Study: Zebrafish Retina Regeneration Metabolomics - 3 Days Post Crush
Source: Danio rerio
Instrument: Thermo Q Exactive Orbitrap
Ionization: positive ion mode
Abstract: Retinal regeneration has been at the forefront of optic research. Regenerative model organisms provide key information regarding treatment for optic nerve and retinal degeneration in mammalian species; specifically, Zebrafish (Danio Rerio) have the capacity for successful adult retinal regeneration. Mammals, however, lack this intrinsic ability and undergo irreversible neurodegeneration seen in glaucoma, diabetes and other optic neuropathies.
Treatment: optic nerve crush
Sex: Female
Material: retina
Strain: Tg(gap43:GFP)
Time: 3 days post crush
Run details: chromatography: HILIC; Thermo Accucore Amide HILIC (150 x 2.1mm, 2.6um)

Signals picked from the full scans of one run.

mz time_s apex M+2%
187.123 143 2.0e5 -
184.097 144 6.1e5 -
147.984 144 1.5e5 -
236.078 145 1.8e6 -
139.050 145 1.8e6 -
296.099 145 1.2e6 -
220.123 145 5.5e5 -
90.055 145 4.7e5 -
98.024 145 3.1e5 -
148.095 145 2.8e5 -
200.107 145 2.6e5 -
179.107 145 1.7e5 -
220.113 146 6.5e5 -
149.117 146 6.3e5 -
258.074 146 3.3e5 -
179.056 146 2.0e5 -
483.192 146 1.9e5 -
278.088 147 1.2e6 -
199.169 147 6.5e5 -
163.133 147 5.5e5 -
220.125 147 2.7e5 -
101.079 147 1.9e5 -
220.109 147 1.7e5 -
292.228 147 1.7e5 -
136.022 148 1.2e6 -
260.020 148 4.7e5 -
106.087 148 3.8e5 -
162.102 148 3.1e5 -
203.111 148 1.9e5 -
237.081 148 1.9e5 -
206.147 148 1.6e5 -
135.102 149 3.4e6 -
268.096 149 5.6e5 -
345.034 149 3.8e5 -
226.159 149 1.7e5 -
355.172 150 8.9e5 -
261.242 150 6.0e5 -
264.082 150 2.8e5 -
110.035 150 2.3e5 -
124.039 150 2.0e5 -
124.097 150 1.5e5 -
156.138 151 1.2e6 -
127.061 151 1.5e5 -
356.117 152 3.7e5 -
175.123 152 2.7e5 -
316.238 152 2.2e5 -
355.121 152 2.0e5 -
231.170 152 1.8e5 -
338.107 152 1.7e5 -
151.112 152 1.7e5 -
290.086 153 2.1e5 -
107.071 155 4.5e5 -
166.072 156 8.9e5 -
132.102 156 6.0e5 -
163.133 156 4.9e5 -
287.142 156 3.9e5 -
287.143 156 2.3e5 -
312.111 157 3.0e6 -
283.122 157 5.9e5 -
378.138 157 3.0e5 -
213.185 157 2.2e5 -
134.096 157 1.9e5 -
136.078 157 1.6e5 -
156.138 158 2.9e6 -
136.065 158 6.6e5 -
135.092 158 3.5e5 -
137.059 159 1.7e6 -
172.144 159 1.1e6 -
181.010 159 3.1e5 -
223.173 159 2.4e5 -
273.097 159 2.1e5 -
73.029 159 1.6e5 -
219.195 160 5.1e5 -
137.059 161 1.6e6 -
311.114 161 7.8e5 -
360.362 161 3.3e5 -
328.248 161 1.6e5 -
251.000 161 1.5e5 -
137.065 162 3.5e6 -
100.076 162 2.2e6 -
114.128 162 7.8e5 -
81.018 162 5.6e5 -
136.065 162 4.3e5 -
184.169 162 3.9e5 -
327.008 162 3.6e5 -
158.096 162 3.2e5 -
174.022 162 2.7e5 -
176.118 162 2.4e5 -
151.123 162 2.0e5 -
155.070 162 1.8e5 -
150.027 162 1.7e5 -
136.067 162 1.5e5 -
163.133 163 4.7e5 -
244.190 163 4.7e5 -
110.035 163 3.3e5 -
176.143 163 2.1e5 -
237.123 163 1.5e5 -
257.113 164 8.8e5 -
282.156 164 4.3e5 -
271.111 164 2.1e5 -
377.233 164 1.8e5 -
182.104 165 9.2e5 -
170.129 165 6.6e5 -
258.069 165 5.8e5 -
170.096 165 4.0e5 -
236.222 165 2.0e5 -
102.055 165 1.9e5 -
178.035 165 1.7e5 -
74.097 166 2.4e6 -
372.077 166 5.7e5 -
173.081 166 5.3e5 -
332.331 166 2.9e5 -
302.196 166 2.1e5 -
212.143 166 2.0e5 -
327.156 167 2.0e6 -
268.097 167 1.5e6 -
119.035 167 8.1e5 -
144.081 167 7.7e5 -
313.114 168 4.2e5 -
116.017 168 2.3e5 -
251.139 168 2.2e5 -
73.029 168 2.1e5 -
136.089 168 1.6e5 -
173.107 169 1.7e6 -
113.035 169 1.1e6 -
137.065 169 1.0e6 -
309.145 169 5.6e5 -
178.072 169 2.1e5 -
71.013 169 1.5e5 -
269.101 170 3.6e6 -
294.100 170 2.6e6 -
348.210 170 1.3e6 -
119.035 170 9.8e5 -
293.104 170 8.7e5 -
137.029 170 8.2e5 -
543.186 170 4.6e5 -
67.025 170 4.2e5 -
206.129 170 3.8e5 -
136.105 170 3.0e5 -
90.092 170 2.4e5 -
242.284 170 2.4e5 -
371.081 170 2.2e5 -
111.092 170 2.2e5 -
243.170 170 2.1e5 -
521.162 170 2.1e5 -
399.246 170 1.7e5 -
94.040 170 1.6e5 -
121.089 170 1.5e5 -
178.134 171 5.2e5 -
270.315 171 4.2e5 -
162.128 171 3.7e5 -
86.061 171 2.7e5 -
138.066 171 2.2e5 -
278.269 171 1.7e5 -
291.216 171 1.5e5 -
268.097 172 1.3e6 -
134.071 172 1.3e6 -
405.139 172 3.9e5 -
186.102 172 2.9e5 -
319.284 172 2.8e5 -
430.138 172 2.4e5 -
73.029 172 2.2e5 -
239.994 172 2.1e5 -
268.120 172 1.9e5 -
127.112 172 1.6e5 -
542.189 172 1.6e5 -
160.133 172 1.5e5 -
268.111 173 1.3e6 -
178.159 173 1.1e6 -
520.159 173 8.3e5 -
196.097 173 7.9e5 -
137.003 173 5.5e5 -
137.034 173 5.3e5 -
163.133 173 4.9e5 -
224.201 173 2.4e5 -
268.117 173 2.0e5 -
468.116 173 1.9e5 -
228.196 173 1.7e5 -
185.153 173 1.5e5 -
314.146 173 1.5e5 -
295.094 174 6.9e5 -
137.052 174 6.4e5 -
73.065 174 6.0e5 -
149.117 174 5.8e5 -
137.037 174 5.5e5 -
217.155 174 5.2e5 -
123.094 174 3.4e5 -
137.025 174 3.1e5 -
312.216 174 2.0e5 -
137.078 174 1.7e5 -
332.135 174 1.7e5 -
131.107 174 1.6e5 -
137.065 175 9.0e5 -
137.056 175 6.9e5 -
126.128 175 6.6e5 -
137.088 175 5.4e5 -
144.138 175 3.4e5 -
268.115 175 3.2e5 -
138.046 175 2.9e5 -
222.098 175 2.8e5 -
519.162 175 2.1e5 -
311.118 175 1.9e5 -
789.516 175 1.8e5 -
273.075 175 1.7e5 -
245.077 175 1.6e5 -
164.143 177 3.2e6 -
110.035 177 8.4e5 -
137.036 177 5.3e5 -
148.112 177 5.2e5 -
137.107 177 3.0e5 -
333.299 177 2.5e5 -
160.108 177 2.1e5 -
258.953 177 1.8e5 -
285.134 177 1.5e5 -
536.164 177 1.5e5 -
311.153 177 1.5e5 -
119.035 178 1.3e6 -
268.112 178 9.1e5 -
116.144 178 5.0e5 -
208.108 178 2.6e5 -
152.107 178 2.3e5 -
273.091 178 2.2e5 -
213.160 178 1.7e5 -
80.050 178 1.5e5 -
200.107 178 1.5e5 -
103.131 179 1.4e6 -
216.196 179 5.2e5 -
202.180 179 4.4e5 -
67.030 179 3.0e5 -
177.000 179 2.2e5 -
300.217 179 1.9e5 -
119.086 180 1.5e6 -
346.222 180 1.4e6 -
272.150 180 8.4e5 -
91.055 180 6.2e5 -
836.522 180 5.5e5 -
149.117 180 5.1e5 -
163.133 180 4.3e5 -
106.087 180 3.0e5 -
162.102 180 2.9e5 -
153.127 180 2.0e5 -
74.097 181 3.3e6 -
348.191 181 1.6e6 -
188.128 181 1.0e6 -
288.289 181 4.3e5 -
117.102 181 1.6e5 -
175.002 182 2.5e6 -
335.006 182 1.4e6 44
274.081 182 1.3e6 -
195.099 182 1.2e6 -
124.103 182 3.1e5 -
421.259 182 2.8e5 -
267.181 182 2.5e5 -
463.041 182 2.0e5 -
195.076 182 1.8e5 -
220.178 182 1.7e5 -
87.725 182 1.7e5 -
172.112 182 1.6e5 -
277.191 182 1.5e5 -
236.150 183 7.9e5 -
160.025 183 7.4e5 -
139.046 183 6.8e5 -
296.063 183 6.0e5 -
288.216 183 2.2e5 -
284.294 183 1.7e5 -
210.135 183 1.7e5 -
114.074 183 1.7e5 -
100.112 184 1.4e6 -
198.044 184 1.2e6 -
87.722 184 1.9e5 -
179.056 184 1.9e5 -
277.973 184 1.5e5 -
88.113 184 1.5e5 -
172.144 185 6.6e5 -
127.073 185 4.2e5 -
171.113 185 1.9e5 -
152.128 185 1.8e5 -
411.113 186 2.3e5 -
251.047 186 1.8e5 -
208.083 186 1.8e5 -
87.719 186 1.5e5 -
164.057 187 1.7e6 -
230.165 187 1.7e5 -
163.039 187 1.5e5 -
142.123 188 3.6e6 -
188.128 188 1.4e6 -
72.081 188 5.7e5 -
253.093 188 1.6e5 -
148.087 188 1.5e5 -
203.139 189 9.6e5 -
181.010 189 4.8e5 -
121.065 189 2.0e5 -
149.046 189 1.9e5 -
305.268 189 1.7e5 -
160.087 189 1.5e5 -
364.032 190 1.9e5 -
138.091 190 1.8e5 -
300.095 190 1.7e5 -
105.034 190 1.6e5 -
184.118 190 1.6e5 -
247.165 191 2.2e5 -
139.112 191 2.0e5 -
250.180 191 1.5e5 -
275.075 192 3.9e5 -
247.042 192 2.2e5 -
174.091 193 3.1e6 -
164.057 193 2.3e6 -
189.073 193 1.9e6 -
191.118 193 1.8e6 -
167.091 193 1.1e6 -
327.156 193 8.7e5 -
239.225 193 6.5e5 -
87.045 193 6.3e5 -
72.081 193 6.0e5 -
144.081 193 6.0e5 -
302.110 193 6.0e5 -
195.149 193 5.6e5 -
286.201 193 3.3e5 -
356.182 193 2.7e5 -
203.118 193 2.3e5 -
221.095 193 2.0e5 -
214.155 193 2.0e5 -
144.048 193 1.6e5 -
173.107 194 9.8e5 -
217.155 194 3.3e5 -
241.222 194 2.7e5 -
347.225 194 2.3e5 -
124.097 194 1.7e5 -
184.144 194 1.5e5 -
181.053 194 1.5e5 -
224.125 195 1.2e6 -
301.139 195 3.2e5 -
311.117 195 3.1e5 -
149.045 195 2.2e5 -
483.145 195 2.1e5 -
340.062 195 1.6e5 -
141.959 195 1.6e5 -
236.078 196 2.9e6 -
278.088 196 2.3e6 -
296.099 196 2.3e6 -
463.193 197 6.1e5 -
334.054 197 3.0e5 -
314.091 197 1.5e5 -
166.076 198 6.7e5 -
163.133 198 4.2e5 -
223.063 198 3.0e5 -
112.051 198 2.6e5 -
311.061 198 2.4e5 -
233.175 198 2.3e5 -
305.137 198 2.1e5 -
136.052 198 2.1e5 -
322.077 198 1.7e5 -
166.066 198 1.7e5 -
142.047 198 1.7e5 -
130.086 200 2.8e6 -
324.092 200 1.3e6 -
158.129 200 4.2e5 -
138.066 200 2.8e5 -
186.039 200 2.1e5 -
189.051 200 2.1e5 -
83.086 200 1.9e5 -
194.117 200 1.8e5 -
129.091 200 1.6e5 -
155.070 200 1.6e5 -
192.113 200 1.6e5 -
178.035 200 1.6e5 -
331.137 201 2.5e6 -
167.069 201 2.2e6 -
114.066 201 1.6e6 -
120.056 201 1.6e6 -
100.076 201 1.3e6 -
267.127 201 9.3e5 -
149.046 201 3.6e5 -
119.049 201 3.2e5 -
393.059 201 2.8e5 -
178.097 201 2.6e5 -
184.064 201 2.5e5 -
194.092 201 2.0e5 -
391.147 201 1.8e5 -
139.123 201 1.8e5 -
878.568 202 2.4e6 20
100.112 202 1.9e6 -
146.092 202 1.2e6 -
348.191 202 1.0e6 -
226.082 202 7.5e5 -
204.028 202 7.2e5 -
343.295 202 5.2e5 -
189.123 202 4.5e5 -
900.550 202 4.3e5 -
149.117 202 4.2e5 -
235.169 202 2.7e5 -
287.160 202 2.1e5 -
265.177 202 1.9e5 -
169.099 202 1.8e5 -
267.181 202 1.7e5 -
395.057 202 1.7e5 -
353.119 203 1.4e6 -
526.292 203 4.9e5 -
238.093 203 4.3e5 -
163.133 203 4.0e5 -
